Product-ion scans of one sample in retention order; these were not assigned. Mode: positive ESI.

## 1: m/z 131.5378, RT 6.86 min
116.975; 5 / 115.968; 15 / 97.013; 36 / 88.007; 99 / 87.006; 2 / 86.099; 100 / 79.001; 4 / 72.083; 2 / 69.072; 7

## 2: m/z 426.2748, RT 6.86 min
285.251; 100 / 254.255; 3 / 229.223; 3 / 123.120; 4 / 109.105; 7 / 95.088; 11 / 89.062; 3 / 85.104; 9 / 81.072; 8 / 71.088; 20 / 69.072; 4 / 67.056; 4 / 57.072; 24 / 57.036; 7 / 55.056; 3

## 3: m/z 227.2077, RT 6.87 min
227.207; 13 / 209.160; 11 / 191.185; 58 / 167.148; 4 / 163.970; 5 / 162.973; 6 / 151.153; 64 / 149.137; 35 / 144.961; 3 / 139.116; 6 / 135.121; 30 / 127.115; 7 / 125.100; 5 / 123.121; 29 / 121.105; 54 / 119.979; 6 / 118.971; 5 / 115.957; 5 / 111.120; 7 / 109.105; 98 / 107.089; 38 / 100.970; 5 / 99.083; 13 / 97.104; 9 / 95.088; 100 / 93.073; 13 / 85.068; 22 / 83.088; 32 / 81.072; 35 / 73.067; 4 / 71.088; 5 / 69.072; 86 / 69.036; 3 / 67.056; 25 / 57.072; 14 / 55.056; 20

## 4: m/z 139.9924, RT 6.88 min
139.992; 6 / 122.075; 12 / 116.975; 100 / 99.058; 16 / 98.074; 44 / 83.063; 14 / 58.067; 33 / 58.031; 11 / 57.937; 28

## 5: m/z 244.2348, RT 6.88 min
227.207; 100 / 209.196; 8 / 191.185; 84 / 182.005; 3 / 167.148; 3 / 151.153; 50 / 149.137; 30 / 135.121; 26 / 127.115; 11 / 123.121; 36 / 121.105; 38 / 111.120; 3 / 109.105; 72 / 107.089; 18 / 99.083; 8 / 97.985; 3 / 97.104; 7 / 95.088; 67 / 93.073; 13 / 85.067; 15 / 83.088; 23 / 81.072; 23 / 71.087; 5 / 69.072; 56 / 67.056; 10 / 57.072; 7 / 55.982; 2 / 55.056; 11

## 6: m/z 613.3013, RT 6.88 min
533.340; 6 / 533.165; 5 / 516.314; 20 / 498.303; 48 / 487.978; 6 / 480.293; 59 / 462.280; 100 / 403.160; 5 / 337.263; 39 / 319.253; 26 / 241.203; 7 / 227.150; 18 / 225.170; 6 / 213.169; 7 / 209.139; 23 / 208.070; 11 / 199.154; 17 / 185.138; 10 / 183.121; 7 / 171.123; 9 / 159.122; 11 / 157.105; 9 / 145.105; 9 / 143.090; 7 / 133.105; 11 / 126.026; 66 / 121.105; 5 / 119.089; 10 / 109.105; 6 / 107.089; 7 / 105.073; 13 / 95.088; 10 / 93.073; 8 / 81.072; 8 / 67.056; 7 / 55.056; 6

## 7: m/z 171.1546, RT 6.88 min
171.154; 92 / 135.907; 3 / 106.106; 4 / 100.115; 5 / 95.986; 3 / 89.074; 89 / 83.088; 26 / 72.047; 100 / 60.045; 3 / 57.904; 3 / 55.056; 16

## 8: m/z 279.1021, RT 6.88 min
279.101; 100 / 219.063; 36 / 201.052; 29 / 173.056; 5 / 149.028; 42 / 124.090; 3 / 67.056; 2 / 57.072; 3 / 57.036; 3

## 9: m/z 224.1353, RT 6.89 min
224.135; 100 / 209.800; 2 / 200.979; 7 / 177.962; 3 / 165.060; 42 / 159.974; 16 / 155.979; 6 / 141.963; 13 / 137.968; 2 / 131.978; 5 / 121.068; 28 / 119.053; 8 / 114.952; 2 / 113.967; 30 / 105.048; 3 / 103.057; 3 / 97.972; 5 / 95.052; 5 / 93.073; 77 / 91.057; 18 / 90.950; 2 / 79.057; 24 / 73.067; 2 / 72.939; 6 / 60.083; 10 / 58.067; 16 / 56.944; 4

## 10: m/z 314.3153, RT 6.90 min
296.304; 100 / 279.241; 4 / 278.292; 5 / 268.105; 16 / 266.292; 11 / 212.113; 5 / 121.105; 4 / 95.088; 9 / 93.073; 4 / 83.088; 6 / 81.072; 8 / 79.057; 8 / 70.080; 3 / 69.072; 11 / 67.056; 8 / 58.031; 3 / 57.072; 4 / 56.051; 9 / 55.952; 2 / 55.056; 9

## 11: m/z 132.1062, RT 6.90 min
132.106; 3 / 118.971; 3 / 117.963; 5 / 115.968; 9 / 98.010; 17 / 97.013; 31 / 89.005; 42 / 88.007; 69 / 86.099; 100 / 79.999; 3 / 79.001; 2 / 69.072; 6

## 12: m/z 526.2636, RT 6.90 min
526.260; 3 / 401.243; 3 / 341.314; 14 / 237.119; 6 / 235.103; 4 / 231.108; 5 / 207.109; 3 / 205.092; 5 / 197.087; 100 / 189.134; 4 / 182.063; 7 / 169.090; 5 / 165.097; 4 / 154.067; 14 / 151.080; 16 / 149.101; 16 / 142.031; 4 / 126.026; 10 / 123.120; 8 / 121.068; 3 / 119.089; 3 / 109.104; 7 / 109.069; 3 / 107.089; 4 / 106.053; 6 / 105.073; 4 / 98.987; 5 / 95.088; 11 / 93.073; 6 / 88.042; 7 / 81.072; 14 / 79.057; 3 / 69.072; 5 / 67.056; 4 / 57.072; 6 / 55.056; 5

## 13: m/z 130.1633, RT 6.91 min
130.163; 100 / 113.967; 8 / 96.012; 2 / 94.959; 1 / 94.015; 1 / 88.115; 45 / 87.007; 39 / 86.099; 2 / 84.083; 2 / 78.001; 7 / 74.099; 10 / 74.026; 4 / 64.004; 1 / 57.072; 7

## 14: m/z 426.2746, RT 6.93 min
285.251; 100 / 254.255; 5 / 229.223; 2 / 109.104; 5 / 97.104; 5 / 95.088; 10 / 85.104; 10 / 83.088; 3 / 81.072; 6 / 71.088; 17 / 69.072; 5 / 67.056; 6 / 62.062; 5 / 57.072; 24 / 57.035; 8 / 55.056; 4

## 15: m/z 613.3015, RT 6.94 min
516.314; 16 / 498.303; 38 / 480.293; 55 / 462.281; 100 / 337.261; 32 / 324.685; 6 / 319.251; 22 / 241.201; 6 / 227.150; 18 / 213.170; 9 / 209.139; 22 / 208.071; 12 / 199.154; 14 / 185.138; 10 / 183.123; 6 / 161.137; 6 / 159.121; 11 / 157.106; 14 / 155.089; 5 / 145.105; 11 / 143.090; 9 / 133.105; 11 / 131.089; 9 / 126.026; 69 / 121.105; 8 / 119.089; 10 / 109.104; 5 / 108.015; 6 / 107.089; 13 / 105.073; 7 / 95.088; 12 / 93.073; 8 / 91.057; 7 / 81.072; 7 / 67.056; 10 / 55.056; 5

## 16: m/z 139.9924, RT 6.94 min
139.992; 5 / 116.975; 100 / 104.051; 3 / 98.964; 5 / 83.063; 9 / 70.067; 4 / 69.072; 4 / 58.067; 19 / 57.937; 25

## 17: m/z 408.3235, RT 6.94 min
408.322; 22 / 373.284; 51 / 355.273; 100 / 337.263; 32 / 319.253; 10 / 267.219; 4 / 241.166; 4 / 237.170; 4 / 227.186; 5 / 213.170; 9 / 211.154; 8 / 199.154; 6 / 187.154; 5 / 185.138; 5 / 173.138; 4 / 161.137; 7 / 159.121; 14 / 157.106; 5 / 147.121; 7 / 145.105; 11 / 143.090; 5 / 135.121; 8 / 133.105; 9 / 131.090; 5 / 123.084; 6 / 121.105; 11 / 119.090; 12 / 109.105; 7 / 107.088; 12 / 105.073; 7 / 95.088; 11 / 93.073; 9 / 91.057; 5 / 81.072; 12 / 79.057; 4 / 67.056; 4

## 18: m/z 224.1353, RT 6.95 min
224.135; 100 / 200.979; 6 / 177.961; 3 / 165.060; 39 / 159.974; 13 / 155.979; 3 / 141.963; 13 / 131.978; 5 / 121.068; 20 / 119.053; 7 / 114.951; 2 / 113.967; 23 / 105.048; 4 / 104.965; 1 / 103.057; 2 / 97.972; 7 / 95.052; 5 / 93.073; 66 / 91.057; 15 / 79.057; 22 / 77.041; 2 / 73.067; 2 / 72.939; 4 / 60.083; 10 / 58.067; 15 / 56.944; 6

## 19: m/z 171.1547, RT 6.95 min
171.154; 100 / 89.074; 91 / 83.088; 19 / 72.047; 98 / 55.056; 20 / 52.075; 3

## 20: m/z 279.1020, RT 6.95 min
279.101; 100 / 219.063; 32 / 204.050; 2 / 201.053; 27 / 173.057; 5 / 171.040; 3 / 149.028; 47 / 124.091; 2 / 95.088; 4 / 57.072; 3

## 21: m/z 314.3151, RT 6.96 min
296.303; 100 / 278.294; 10 / 268.104; 35 / 95.088; 9 / 93.073; 8 / 83.088; 6 / 81.072; 7 / 71.088; 6 / 69.072; 7 / 67.056; 10 / 57.072; 12 / 56.051; 15 / 55.056; 14

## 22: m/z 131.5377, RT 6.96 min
116.975; 3 / 115.967; 14 / 97.013; 34 / 89.118; 2 / 88.007; 78 / 86.099; 100 / 79.001; 7 / 69.072; 6

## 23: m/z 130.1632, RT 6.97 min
130.163; 100 / 116.141; 2 / 113.967; 10 / 96.012; 2 / 88.115; 54 / 87.007; 42 / 86.099; 2 / 86.009; 2 / 84.083; 2 / 78.001; 10 / 74.099; 11 / 74.026; 5 / 57.072; 4

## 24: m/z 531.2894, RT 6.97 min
490.264; 7 / 485.255; 17 / 467.243; 48 / 449.233; 29 / 447.217; 33 / 431.221; 38 / 429.207; 100 / 413.213; 26 / 411.193; 27 / 391.187; 10 / 374.935; 6 / 373.178; 51 / 337.154; 8 / 296.115; 5 / 219.075; 9 / 203.027; 7 / 195.038; 7 / 174.995; 38 / 54.999; 4

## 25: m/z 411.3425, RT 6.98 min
358.292; 100 / 357.289; 49 / 340.280; 16 / 339.278; 9 / 247.176; 4 / 244.220; 3 / 235.175; 4 / 222.163; 3 / 221.161; 5 / 216.190; 7 / 215.186; 6 / 175.154; 6 / 162.141; 5 / 161.137; 10 / 149.137; 6 / 147.121; 10 / 136.125; 6 / 135.121; 11 / 134.108; 6 / 133.105; 12 / 131.089; 3 / 122.108; 4 / 121.105; 12 / 119.089; 10 / 109.105; 13 / 108.092; 4 / 107.089; 17 / 105.073; 10 / 97.068; 4 / 96.092; 5 / 95.088; 21 / 93.073; 11 / 82.076; 3 / 81.072; 19 / 69.072; 5 / 67.056; 9

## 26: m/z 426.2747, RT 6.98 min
426.272; 3 / 408.263; 6 / 365.222; 8 / 285.251; 100 / 254.256; 11 / 155.015; 4 / 149.100; 3 / 137.136; 2 / 111.120; 2 / 109.104; 4 / 98.987; 5 / 97.104; 2 / 95.089; 10 / 85.104; 7 / 83.088; 3 / 81.072; 7 / 71.088; 14 / 69.072; 7 / 67.056; 5 / 62.062; 24 / 57.072; 21 / 57.035; 4 / 55.056; 4

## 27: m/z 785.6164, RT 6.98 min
375.300; 5 / 357.289; 100 / 339.278; 13 / 321.267; 4 / 275.209; 3 / 261.193; 3 / 247.176; 5 / 243.218; 4 / 229.202; 3 / 221.160; 4 / 215.186; 8 / 201.170; 4 / 195.144; 4 / 189.169; 4 / 187.154; 3 / 175.153; 5 / 173.138; 3 / 163.153; 4 / 161.137; 8 / 159.122; 3 / 149.137; 7 / 147.121; 9 / 135.121; 11 / 133.105; 9 / 121.105; 10 / 119.089; 8 / 109.105; 9 / 107.089; 12 / 105.073; 7 / 95.088; 15 / 93.073; 8 / 91.057; 3 / 83.088; 3 / 81.072; 15 / 79.057; 3 / 67.056; 5

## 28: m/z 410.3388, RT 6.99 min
375.297; 4 / 357.289; 100 / 339.278; 13 / 321.268; 5 / 275.209; 4 / 261.193; 4 / 247.177; 5 / 243.217; 3 / 229.202; 4 / 221.160; 5 / 215.186; 10 / 203.186; 3 / 201.170; 4 / 195.143; 5 / 189.169; 4 / 187.154; 3 / 175.153; 5 / 163.152; 5 / 161.137; 9 / 159.122; 4 / 149.137; 9 / 147.121; 8 / 135.121; 10 / 133.105; 10 / 121.105; 13 / 119.089; 9 / 109.105; 10 / 107.089; 13 / 105.073; 7 / 95.088; 16 / 93.073; 11 / 83.088; 4 / 81.072; 18 / 79.056; 3 / 67.056; 6 / 55.056; 3

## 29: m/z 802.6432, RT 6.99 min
410.338; 11 / 375.300; 12 / 358.294; 2 / 357.289; 100 / 339.278; 9 / 321.267; 3 / 261.193; 3 / 247.177; 4 / 243.217; 2 / 229.202; 4 / 221.160; 3 / 215.186; 7 / 201.170; 3 / 195.144; 4 / 189.170; 3 / 175.153; 5 / 173.138; 2 / 163.153; 4 / 161.137; 6 / 159.122; 4 / 149.137; 5 / 147.121; 7 / 145.105; 2 / 135.121; 10 / 133.105; 7 / 121.105; 9 / 119.089; 6 / 109.104; 8 / 107.089; 8 / 105.073; 5 / 95.088; 12 / 93.073; 6 / 83.088; 3 / 81.072; 11 / 79.057; 2 / 67.056; 3

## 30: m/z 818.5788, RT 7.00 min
686.698; 3 / 670.664; 3 / 665.136; 3 / 570.535; 3 / 427.278; 3 / 426.274; 72 / 408.263; 39 / 389.427; 3 / 365.221; 5 / 356.167; 3 / 285.251; 100 / 285.219; 6 / 266.113; 3 / 254.255; 8 / 229.224; 3 / 211.212; 4 / 155.015; 6 / 109.105; 3 / 95.088; 5 / 85.104; 3 / 81.072; 4 / 71.088; 11 / 67.056; 3 / 62.062; 28 / 57.072; 16 / 57.035; 3 / 55.056; 2

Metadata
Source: Mus musculus
Acquired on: Q Exactive
Data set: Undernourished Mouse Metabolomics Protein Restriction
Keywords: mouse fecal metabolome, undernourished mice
